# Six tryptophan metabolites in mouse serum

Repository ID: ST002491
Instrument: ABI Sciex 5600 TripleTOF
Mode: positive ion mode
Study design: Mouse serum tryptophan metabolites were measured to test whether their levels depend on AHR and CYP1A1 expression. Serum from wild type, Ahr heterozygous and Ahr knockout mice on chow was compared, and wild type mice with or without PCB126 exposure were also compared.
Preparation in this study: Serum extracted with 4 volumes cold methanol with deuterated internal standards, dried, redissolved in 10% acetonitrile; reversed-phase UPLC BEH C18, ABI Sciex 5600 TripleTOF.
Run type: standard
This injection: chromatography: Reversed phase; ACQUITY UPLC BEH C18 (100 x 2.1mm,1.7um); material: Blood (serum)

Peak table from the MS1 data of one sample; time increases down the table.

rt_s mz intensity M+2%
741 325.1996 1.4e2 -
741 267.1575 1.3e2 -
741 384.3216 1.2e2 -
741 293.1328 1.2e2 -
743 128.9577 2.1e2 -
746 239.1627 1.8e2 -
749 425.1371 4.9e2 -
749 526.2380 1.8e2 -
749 523.3594 1.6e2 -
749 193.1577 1.6e2 -
749 416.2573 1.4e2 -
751 429.2656 6.3e2 -
751 542.3212 5.4e2 -
751 524.2768 3.4e2 -
751 341.0920 2.6e2 -
751 414.2745 2.6e2 -
751 253.1060 1.5e2 -
754 892.8738 3.4e2 -
754 182.9620 2.3e2 -
754 355.1610 1.8e2 -
754 822.6383 1.4e2 -
756 349.1953 4.2e2 -
756 548.2745 3.9e2 -
756 341.1651 3.9e2 -
756 400.2728 2.6e2 -
756 525.2889 2.6e2 -
756 179.1062 2.1e2 -
759 603.5346 4.4e2 -
759 525.3741 3.8e2 -
759 366.1394 3.5e2 -
759 595.2897 2.0e2 -
759 281.1724 1.6e2 -
759 70.9909 1.5e2 -
762 311.1858 7.2e2 -
762 894.9922 5.9e2 -
762 333.1670 5.2e2 -
762 443.3352 2.8e2 -
762 185.1145 2.6e2 -
764 818.5914 5.4e2 -
764 528.3084 4.1e2 -
764 115.9633 2.2e2 -
767 500.2751 4.0e2 -
767 447.2674 3.7e2 -
767 623.2866 3.2e2 -
769 924.5668 5.8e2 -
769 627.5335 3.9e2 -
769 373.2193 3.5e2 -
769 90.5065 2.6e2 -
772 859.6005 7.6e2 -
772 867.5428 4.8e2 -
772 904.5341 4.2e2 -
772 909.5013 3.9e2 -
772 447.7679 3.8e2 -
772 406.3395 3.1e2 -
772 820.0843 2.8e2 -
774 423.2620 9.2e2 -
774 792.5462 8.3e2 -
774 785.5797 7.3e2 -
774 851.5652 6.9e2 -
774 868.5331 4.9e2 -
774 902.5826 4.6e2 -
774 351.2550 2.9e2 -
774 384.2491 2.8e2 -
774 327.2174 2.4e2 -
777 932.5154 7.9e2 -
777 339.1639 6.5e2 -
777 464.2855 6.3e2 -
777 816.8290 5.9e2 -
777 425.2801 5.3e2 -
777 878.5720 4.2e2 -
777 309.2036 3.0e2 -
780 795.5761 1.0e3 -
780 872.5548 8.9e2 -
780 819.5850 7.6e2 -
780 400.2691 7.3e2 -
780 846.5890 6.3e2 -
780 333.2055 4.6e2 -
780 310.1298 4.0e2 -
780 251.1665 2.9e2 -
782 822.6255 5.1e2 -
785 833.0785 8.1e2 -
785 893.5516 7.4e2 -
785 661.3083 5.4e2 -
785 408.7565 5.2e2 -
785 914.5436 5.0e2 -
785 798.5363 3.6e2 -
785 145.9535 3.1e2 -
785 97.9995 3.1e2 -
785 416.7901 2.6e2 -
787 338.1688 1.0e3 -
787 927.5139 7.8e2 -
787 903.5226 7.0e2 -
787 755.5761 7.0e2 -
787 878.5018 5.7e2 -
787 397.8343 5.5e2 -
787 407.2442 4.6e2 -
790 786.0698 1.0e3 -
790 838.5600 1.0e3 -
790 859.5857 9.4e2 -
790 546.3524 8.7e2 -
